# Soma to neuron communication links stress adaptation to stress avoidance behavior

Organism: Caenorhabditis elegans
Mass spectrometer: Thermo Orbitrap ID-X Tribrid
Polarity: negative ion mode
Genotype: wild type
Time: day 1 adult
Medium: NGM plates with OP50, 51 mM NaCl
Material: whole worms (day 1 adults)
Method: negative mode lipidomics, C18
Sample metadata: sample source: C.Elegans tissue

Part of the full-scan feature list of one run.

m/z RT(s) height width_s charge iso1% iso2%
787.5389 776 1.5e5 8 - - -
673.5622 776 1.3e5 8 1 49 -
760.5491 776 7.8e4 23 - - -
421.2439 776 6.5e4 62 - - -
346.1585 776 5.6e4 134 - - -
815.6609 778 3.5e5 8 1 55 -
850.5956 778 3.5e5 9 1 64 -
547.2759 778 8.0e4 50 - - -
748.5274 778 7.7e4 11 - - -
443.3011 778 6.1e4 52 - - -
760.5280 779 3.2e5 8 1 45 -
736.5280 779 2.9e5 9 1 47 -
615.4838 779 2.4e5 9 1 41 -
487.2181 779 5.8e4 12 - - -
819.6222 781 4.4e5 9 1 48 14
938.6092 781 1.7e5 9 1 53 -
671.5829 781 7.3e4 6 - - -
768.5548 781 6.3e4 6 - - -
792.5749 782 1.8e5 9 1 49 -
771.5175 782 1.2e5 9 - - -
798.5647 782 7.0e4 9 - - -
784.5109 782 6.3e4 8 - - -
900.5931 782 5.9e4 15 - - -
843.5937 782 5.7e4 15 - - -
742.5386 784 2.2e5 9 1 39 -
685.5618 784 1.8e5 9 1 64 -
536.5043 784 9.7e4 8 - - -
599.5002 784 8.4e4 8 - - -
397.2956 784 5.3e4 75 - - -
746.5333 785 1.8e5 9 1 47 -
810.5645 785 8.0e4 11 - - -
709.5042 785 6.6e4 11 - - -
780.5538 787 2.1e5 8 1 49 -
772.5487 789 4.5e5 9 1 45 16
1488.1005 789 1.2e5 9 1 123 65
726.4948 789 7.3e4 11 - - -
728.5648 789 5.5e4 14 - - -
806.5695 790 4.2e5 9 1 54 16
495.4778 790 3.9e5 9 1 35 -
880.6057 790 2.6e5 11 1 56 -
584.5257 790 1.4e5 8 - - -
844.6485 792 1.1e5 9 - - -
717.5265 793 3.2e5 11 1 27 -
393.3733 793 6.7e4 8 - - -
718.3142 795 1.7e5 11 1 45 -
459.2959 795 6.2e4 531 - - -
685.5043 796 5.1e5 12 - - -
699.5775 796 3.9e5 8 1 46 -
710.5123 796 1.1e5 11 - - -
926.6091 798 2.2e5 23 1 56 19
766.5385 798 2.1e5 14 1 44 -
859.6503 799 3.4e5 9 1 47 13
698.5122 799 1.4e5 9 - - -
794.5692 799 6.3e4 12 - - -
1458.0541 801 6.8e4 6 - - -
822.5258 801 6.3e4 8 - - -
388.2054 801 5.3e4 160 - - -
810.5258 802 1.4e5 15 1 48 -
884.6280 802 5.3e4 11 - - -
619.4428 804 8.2e4 8 - - -
851.6483 805 3.3e5 11 1 56 -
635.4889 805 1.4e5 15 1 52 -
449.3609 805 1.1e5 9 - - -
774.5646 805 7.6e4 9 - - -
660.4968 805 6.2e4 8 - - -
438.3949 807 1.2e5 9 - - -
335.1710 807 5.5e4 234 - - -
349.1864 807 5.3e4 61 - - -
894.6217 808 2.4e5 11 1 50 18
727.5274 808 1.4e5 9 - - -
860.5412 808 1.0e5 8 - - -
647.4889 808 7.5e4 9 - - -
433.3814 808 7.4e4 8 - - -
499.3273 808 5.3e4 26 - - -
334.1587 808 5.2e4 44 - - -
777.5838 810 1.6e5 9 - - -
742.5392 810 1.4e5 8 - - -
806.5907 810 1.1e5 11 1 56 -
845.6361 810 9.6e4 11 - - -
748.5489 810 6.9e4 9 - - -
301.0927 810 5.4e4 33 - - -
673.5043 811 4.4e5 12 1 48 16
437.3057 811 1.5e5 8 - - -
798.5642 811 7.3e4 20 - - -
596.5257 813 5.3e5 9 1 46 -
772.5489 813 3.0e5 11 1 50 -
736.5282 814 3.5e5 9 1 50 -
744.5544 814 3.0e5 12 1 39 -
792.5539 814 2.3e5 9 1 49 -
836.5414 814 1.2e5 9 1 60 -
828.5750 814 7.9e4 8 - - -
906.6217 816 4.5e5 11 1 55 20
628.5522 817 4.4e5 9 1 36 -
810.5644 817 2.5e5 14 1 47 14
723.5200 817 2.2e5 12 - - -
848.5410 817 1.1e5 11 1 47 -
802.5593 819 5.6e5 12 1 45 14
713.2881 819 1.8e5 8 - - -
710.3135 819 1.6e5 8 - - -
314.0098 819 6.5e4 35 - - -
